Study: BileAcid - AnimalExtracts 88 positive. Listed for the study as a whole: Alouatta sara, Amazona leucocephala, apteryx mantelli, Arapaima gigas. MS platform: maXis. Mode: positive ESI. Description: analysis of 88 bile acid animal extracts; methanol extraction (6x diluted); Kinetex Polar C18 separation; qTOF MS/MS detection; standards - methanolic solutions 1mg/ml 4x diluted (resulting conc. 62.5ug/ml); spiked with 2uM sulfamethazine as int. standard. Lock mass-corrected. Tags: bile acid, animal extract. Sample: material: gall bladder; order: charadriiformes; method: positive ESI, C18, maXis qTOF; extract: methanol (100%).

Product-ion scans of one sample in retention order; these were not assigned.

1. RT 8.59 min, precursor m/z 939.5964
MZ	Intensity
939.595	100
455.309	12
456.320	6
184.076	4
415.154	4
528.295	3
472.244	3
662.416	3
583.368	3
640.430	3
131.073	3
620.286	3
375.224	2
694.498	2

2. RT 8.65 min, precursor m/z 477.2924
MZ	Intensity
253.043	100
309.106	55
147.118	19
365.169	17
310.109	11
271.047	10
254.050	10
105.068	7
407.365	5
224.209	5
263.010	5
264.273	5
104.063	5

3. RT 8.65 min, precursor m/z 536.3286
MZ	Intensity
309.106	100
365.167	93
282.281	67
253.043	59
299.307	16
499.278	14
148.001	12
283.281	11
281.294	9
366.168	9
327.117	9
384.189	9
310.110	8
147.115	7

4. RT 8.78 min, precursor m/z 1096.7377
MZ	Intensity
592.567	100
264.267	79
574.557	54
593.570	41
575.562	35
562.551	20
265.272	14
282.277	13
252.270	12
594.581	10
563.564	10
1078.730	7
247.237	7
328.325	6

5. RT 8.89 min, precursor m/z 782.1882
MZ	Intensity
782.189	100
184.073	56
357.065	23
355.068	18
356.071	17
299.062	15
361.029	10
300.062	9
359.032	9
301.059	9
223.063	9
431.083	8
360.030	7
373.098	7

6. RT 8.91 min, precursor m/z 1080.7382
MZ	Intensity
264.268	100
576.575	79
577.571	38
265.272	24
578.578	15
282.278	15
558.562	14
559.580	11
252.269	9
1062.731	8
738.630	7
1063.736	6
547.568	6
283.282	5

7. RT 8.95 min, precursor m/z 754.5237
MZ	Intensity
462.268	100
337.253	75
184.074	29
463.271	28
227.142	25
319.241	21
338.256	16
209.131	15
126.021	14
464.272	14
208.061	13
213.165	8
199.146	7
229.159	7

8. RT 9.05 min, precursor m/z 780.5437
MZ	Intensity
462.265	100
337.251	64
184.073	52
463.267	19
209.131	13
319.240	12
227.145	11
338.258	9
208.064	8
464.268	7
185.079	7
199.146	6
241.198	6
320.239	5

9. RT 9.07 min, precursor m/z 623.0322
MZ	Intensity
540.006	100
623.031	95
477.988	36
558.016	33
393.971	22
475.994	21
455.987	19
413.978	13
415.972	11
541.006	10
331.953	10
351.961	8
289.943	7
457.983	6

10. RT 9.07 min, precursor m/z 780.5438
MZ	Intensity
462.269	100
337.251	79
184.073	34
463.271	29
319.242	22
227.145	21
338.256	13
208.064	12
199.147	9
228.148	8
126.020	7
309.260	6
213.165	6
209.130	6

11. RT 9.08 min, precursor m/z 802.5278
MZ	Intensity
677.512	100
502.261	64
484.254	55
148.005	54
802.521	45
678.521	45
184.073	43
520.272	39
395.255	28
659.505	26
784.517	21
396.261	14
485.245	14
660.502	13

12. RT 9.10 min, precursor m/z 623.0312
MZ	Intensity
540.005	100
623.032	91
477.989	39
558.017	32
475.993	24
393.970	20
455.986	18
413.978	13
415.974	12
541.007	11
331.955	11
351.960	9
289.944	7
457.984	6

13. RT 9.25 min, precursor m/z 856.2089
MZ	Intensity
856.205	100
357.068	49
355.070	39
356.071	31
299.061	26
361.029	23
358.070	20
223.064	20
301.060	19
300.063	18
359.027	18
360.030	17
373.099	14
359.067	13

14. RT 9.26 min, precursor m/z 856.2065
MZ	Intensity
856.212	100
357.066	53
355.072	42
299.064	31
361.025	25
225.045	24
358.070	23
356.068	23
285.013	22
429.087	21
373.098	20
301.062	20
286.009	18
431.090	16

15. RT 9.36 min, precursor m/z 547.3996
MZ	Intensity
193.013	100
305.137	86
306.143	18
264.271	10
211.021	9
323.145	7
194.019	7
346.166	4
494.010	3
324.146	3
282.283	3
234.038	3
165.014	2
265.270	2

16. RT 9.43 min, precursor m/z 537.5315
MZ	Intensity
282.280	100
264.270	18
299.304	17
281.294	16
283.284	11
311.291	4
266.291	4
284.293	4
307.111	3
371.173	3
184.068	3
365.174	3
252.264	3
309.102	3

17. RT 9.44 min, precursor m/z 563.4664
MZ	Intensity
209.118	100
282.278	82
237.113	51
310.310	49
265.181	22
264.273	18
309.327	18
210.118	16
293.176	16
327.340	16
247.170	15
149.095	15
299.299	13
219.174	12

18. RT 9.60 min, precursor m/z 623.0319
MZ	Intensity
540.006	100
623.032	87
477.990	36
558.018	31
475.993	23
393.971	22
455.988	16
413.976	14
415.972	13
541.009	12
331.954	10
351.961	8
289.942	6
457.983	4

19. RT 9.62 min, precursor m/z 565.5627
MZ	Intensity
310.308	100
282.280	88
283.284	25
281.294	22
299.304	16
311.313	11
309.336	10
563.365	8
565.566	8
312.337	6
148.086	6
284.191	6
201.162	5
328.354	5

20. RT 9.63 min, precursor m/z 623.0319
MZ	Intensity
540.006	100
623.032	94
477.989	41
558.017	34
393.970	22
475.993	21
455.987	21
413.977	13
415.972	12
541.008	12
331.954	10
351.960	7
457.983	7
289.943	6

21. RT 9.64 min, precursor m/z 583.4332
MZ	Intensity
583.432	100
483.347	43
187.073	38
498.373	24
484.352	17
558.018	14
499.365	10
555.432	9
297.290	6
133.084	4
133.069	4
133.098	4
238.134	4
282.250	4

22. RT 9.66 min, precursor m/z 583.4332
MZ	Intensity
583.434	100
187.076	55
483.343	40
558.017	18
498.367	16
484.345	14
188.079	9
499.366	9
555.441	8
310.317	8
121.102	7
263.161	5
500.407	5
178.112	4

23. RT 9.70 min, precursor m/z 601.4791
MZ	Intensity
601.479	100
599.528	8
349.206	7
542.412	6
523.451	4
384.212	4
308.301	4
558.009	4
135.118	4

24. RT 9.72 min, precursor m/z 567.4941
MZ	Intensity
567.498	100
282.278	83
310.309	66
281.295	20
311.314	19
283.281	18
299.307	12
309.326	7
327.346	7
207.180	5
197.148	5
235.171	5
312.322	5
284.283	5

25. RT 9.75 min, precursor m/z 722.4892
MZ	Intensity
551.329	100
495.266	86
607.390	80
663.453	41
552.332	33
608.395	32
685.434	27
496.269	26
664.457	18
439.203	16
609.399	8
553.335	7
497.274	5
665.460	5

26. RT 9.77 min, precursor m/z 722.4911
MZ	Intensity
551.328	100
495.265	88
607.391	81
663.453	41
552.331	34
608.394	31
496.268	26
685.435	21
664.456	20
439.204	15
609.396	7
553.335	7
497.272	4
665.458	4

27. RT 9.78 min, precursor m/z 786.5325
MZ	Intensity
124.087	100
495.267	39
551.329	36
607.391	36
552.336	18
663.454	16
608.397	14
125.084	12
496.270	11
664.457	9
439.202	7
123.094	4
553.335	4
609.397	4

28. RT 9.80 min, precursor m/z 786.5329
MZ	Intensity
124.087	100
495.267	52
125.084	51
551.326	39
607.393	38
663.456	31
608.391	26
552.336	24
496.270	18
184.073	15
439.202	11
664.457	10
126.087	9
265.266	7

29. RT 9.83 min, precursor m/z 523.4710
MZ	Intensity
523.469	100
221.115	4
175.118	3
221.080	3

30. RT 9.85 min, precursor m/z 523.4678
MZ	Intensity
523.472	100
291.152	6
240.227	5
455.986	5
150.027	5
419.272	5
498.035	5
265.101	4
225.068	4
